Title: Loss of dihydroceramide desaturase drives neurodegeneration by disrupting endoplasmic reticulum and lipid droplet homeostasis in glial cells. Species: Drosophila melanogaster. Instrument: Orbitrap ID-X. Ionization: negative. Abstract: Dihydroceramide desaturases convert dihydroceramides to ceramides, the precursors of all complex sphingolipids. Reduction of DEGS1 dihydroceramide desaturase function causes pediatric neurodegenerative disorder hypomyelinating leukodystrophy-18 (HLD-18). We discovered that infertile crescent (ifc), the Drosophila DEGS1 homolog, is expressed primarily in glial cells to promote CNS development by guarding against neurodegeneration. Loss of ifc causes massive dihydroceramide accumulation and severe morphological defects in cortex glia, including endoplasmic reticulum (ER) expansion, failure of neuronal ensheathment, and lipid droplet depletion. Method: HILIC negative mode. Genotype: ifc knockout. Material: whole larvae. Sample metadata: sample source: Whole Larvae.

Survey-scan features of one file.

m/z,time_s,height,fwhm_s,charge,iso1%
97.041,143,5.5e4,6,-,-
130.087,143,4.8e4,38,1,8
114.056,143,4.7e4,19,-,-
109.942,144,2.9e4,10,-,-
137.941,144,9.7e4,3,-,-
95.980,145,4.6e4,31,-,-
283.264,146,1.4e5,72,-,-
166.054,146,8.7e4,19,-,-
255.233,146,1.7e5,72,-,-
91.022,146,1.2e5,16,-,-
137.941,146,1.2e5,3,-,-
143.108,146,9.1e4,5,-,-
112.052,148,6.3e4,23,-,-
141.021,148,4.4e4,6,-,-
109.942,148,3.3e4,7,-,-
299.077,148,2.9e4,9,1,20
130.041,148,2.0e4,7,-,-
161.046,148,1.3e4,9,-,-
115.076,149,4.7e4,13,-,-
157.052,149,2.7e4,9,-,-
135.051,149,1.7e4,12,-,-
143.108,149,8.0e4,2,-,-
179.056,151,7.1e4,13,-,-
91.040,152,1.3e5,6,1,3
103.040,152,5.0e4,3,-,-
116.025,152,5.0e4,24,-,-
71.014,152,3.4e4,13,-,-
302.066,152,3.1e4,10,1,14
96.977,152,2.7e4,5,-,-
411.108,153,3.0e4,11,1,16
112.986,153,2.3e4,3,-,-
196.073,153,1.2e4,19,-,-
141.021,153,4.4e4,3,-,-
87.009,154,3.1e4,12,-,-
119.025,155,4.5e4,9,-,-
109.942,155,3.4e4,16,-,-
179.056,155,9.4e4,3,-,-
193.072,155,4.7e4,10,-,-
114.056,155,4.3e4,9,-,-
157.052,155,3.5e4,10,-,-
107.025,155,2.8e4,6,-,-
96.977,155,2.8e4,8,-,-
139.938,155,2.0e4,49,-,-
158.119,155,1.7e4,10,-,-
111.937,156,1.5e4,39,-,-
136.892,156,1.1e5,4,-,-
94.982,156,1.6e4,3,-,-
130.041,157,2.3e4,6,-,-
134.047,157,1.6e5,4,-,-
137.941,157,1.2e5,3,-,-
93.035,157,3.4e4,19,-,-
98.967,157,3.2e4,6,-,-
208.935,157,1.4e4,10,-,-
136.052,158,1.7e4,33,-,-
137.940,159,1.2e5,6,-,-
189.004,159,1.7e4,20,-,-
116.934,159,2.5e4,50,-,-
196.065,159,1.4e4,8,-,-
179.056,160,1.0e5,4,-,-
97.041,160,6.0e4,14,-,-
135.895,160,3.9e4,12,-,-
260.104,160,3.7e4,18,-,-
187.072,160,3.6e4,27,-,-
98.967,161,3.7e4,3,-,-
179.056,162,1.0e5,22,-,-
88.040,162,6.8e4,2,-,-
115.076,162,4.5e4,5,-,-
90.010,162,4.2e4,40,-,-
137.892,162,1.6e4,29,-,-
107.025,162,3.8e4,9,-,-
130.041,163,2.5e4,6,-,-
96.977,163,2.4e4,7,-,-
114.936,164,5.9e4,5,-,-
116.928,164,5.6e4,4,-,-
187.098,164,3.0e4,21,-,-
110.025,164,6.9e4,4,-,-
119.025,164,5.2e4,6,-,-
279.028,164,2.1e4,6,-,-
171.103,164,1.5e4,55,-,-
116.025,165,6.7e4,30,-,-
91.030,165,5.7e4,10,-,-
99.020,165,5.2e4,20,-,-
159.031,165,3.4e4,19,1,11
155.002,165,3.2e4,48,-,-
196.065,165,1.8e4,2,-,-
103.040,165,5.5e4,9,-,-
140.035,165,2.5e4,12,-,-
153.031,166,1.4e4,15,-,-
129.092,166,3.4e4,50,-,-
94.030,166,1.4e4,13,-,-
89.025,166,1.4e4,3,-,-
114.936,167,5.3e4,6,-,-
135.895,167,5.1e4,10,1,7
103.040,167,4.7e4,25,-,-
157.052,167,3.1e4,4,-,-
132.900,167,2.4e4,22,-,-
143.108,167,9.5e4,45,1,10
110.025,167,8.9e4,9,1,7
88.040,167,7.7e4,16,-,-
200.057,167,5.1e4,10,-,-
90.010,167,4.3e4,3,-,-
115.076,167,4.2e4,4,-,-
286.068,167,3.8e4,7,-,-
173.488,167,2.8e4,6,-,-
82.030,167,2.7e4,18,-,-
303.083,167,2.6e4,8,-,-
495.119,167,2.6e4,8,1,27
196.065,167,2.5e4,3,-,-
122.025,167,2.0e4,13,-,-
124.040,167,1.6e4,14,-,-
125.900,167,1.5e4,24,-,-
393.059,167,1.4e4,18,-,-
311.169,167,1.2e4,6,-,-
429.092,168,2.6e4,11,-,-
144.057,168,1.2e4,164,-,-
76.970,169,9.1e4,9,-,-
141.021,169,5.7e4,7,1,12
116.929,169,5.2e4,5,-,-
132.868,169,4.9e4,26,-,-
246.057,169,3.4e4,64,-,-
152.035,169,3.1e4,10,-,-
87.009,169,3.1e4,72,-,-
161.046,169,2.0e4,10,-,-
487.133,169,1.8e4,6,-,-
244.060,169,1.8e4,9,-,-
154.026,169,1.6e4,31,-,-
306.058,169,1.6e4,11,-,-
136.892,169,1.3e5,10,-,-
157.052,169,2.9e4,3,1,12
130.041,169,2.7e4,9,-,-
173.489,169,2.3e4,5,-,-
158.036,169,1.5e4,26,-,-
279.051,169,1.3e4,2,-,-
202.071,169,3.5e4,6,-,-
281.027,169,1.2e4,13,-,-
96.977,170,2.8e4,7,-,-
279.048,170,2.4e4,8,-,-
171.068,170,1.2e4,7,-,-
248.054,170,1.2e4,39,-,-
83.025,171,1.0e5,5,1,5
157.123,171,6.0e4,42,1,11
115.076,171,4.2e4,19,-,-
196.065,171,2.6e4,3,-,-
280.036,171,2.4e4,10,-,-
245.067,171,2.3e4,11,-,-
283.040,171,1.8e4,11,-,-
110.940,171,5.3e4,8,-,-
159.031,171,3.8e4,14,-,-
256.237,171,2.5e4,72,-,-
136.863,171,1.4e4,12,-,-
237.125,171,1.4e4,27,-,-
202.089,171,1.3e4,4,-,-
201.992,171,1.2e4,4,-,-
141.021,172,6.7e4,4,-,-
119.025,172,5.7e4,14,1,10
157.052,172,3.0e4,12,-,-
279.051,172,1.2e4,4,-,-
90.010,172,4.9e4,61,-,-
107.025,172,4.0e4,19,-,-
136.035,172,1.5e4,3,-,-
76.970,173,7.1e4,4,-,-
91.030,173,4.4e4,3,1,8
83.025,173,9.4e4,3,-,-
279.049,173,2.2e4,7,-,-
136.892,174,9.4e4,2,-,-
215.104,174,2.5e4,14,-,-
92.025,174,9.6e4,10,-,-
136.034,174,1.9e4,2,-,-
96.977,174,1.8e4,4,-,-
141.021,175,5.7e4,4,-,-
114.936,175,4.7e4,5,-,-
279.032,175,1.4e4,2,-,-
97.041,176,4.9e4,3,-,-
92.025,177,8.9e4,26,1,5
76.970,177,4.9e4,16,-,-
110.940,177,4.9e4,5,-,-
130.041,177,2.1e4,5,-,-
171.008,177,6.4e4,5,1,6
193.072,177,4.1e4,11,-,-
196.065,177,2.1e4,18,-,-
341.064,178,3.4e4,9,-,-
229.049,178,1.9e4,11,-,-
269.126,178,1.6e4,9,-,-
92.928,178,3.9e4,20,-,-
313.086,179,2.7e4,9,1,18
258.054,179,1.5e4,15,-,-
185.093,180,5.9e4,2,-,-
141.021,180,5.6e4,7,-,-
130.041,180,2.3e4,2,-,-
96.977,181,1.7e4,4,-,-
130.087,182,9.0e4,3,-,-
185.093,183,1.1e5,4,1,7
132.868,183,4.7e4,2,-,-
91.030,183,3.7e4,4,-,-
130.041,183,1.7e4,3,-,-
119.025,184,4.8e4,6,-,-
114.936,184,4.1e4,3,-,-
292.140,184,3.8e4,5,1,12
202.108,184,2.2e4,6,-,-
70.946,184,2.0e4,15,-,-
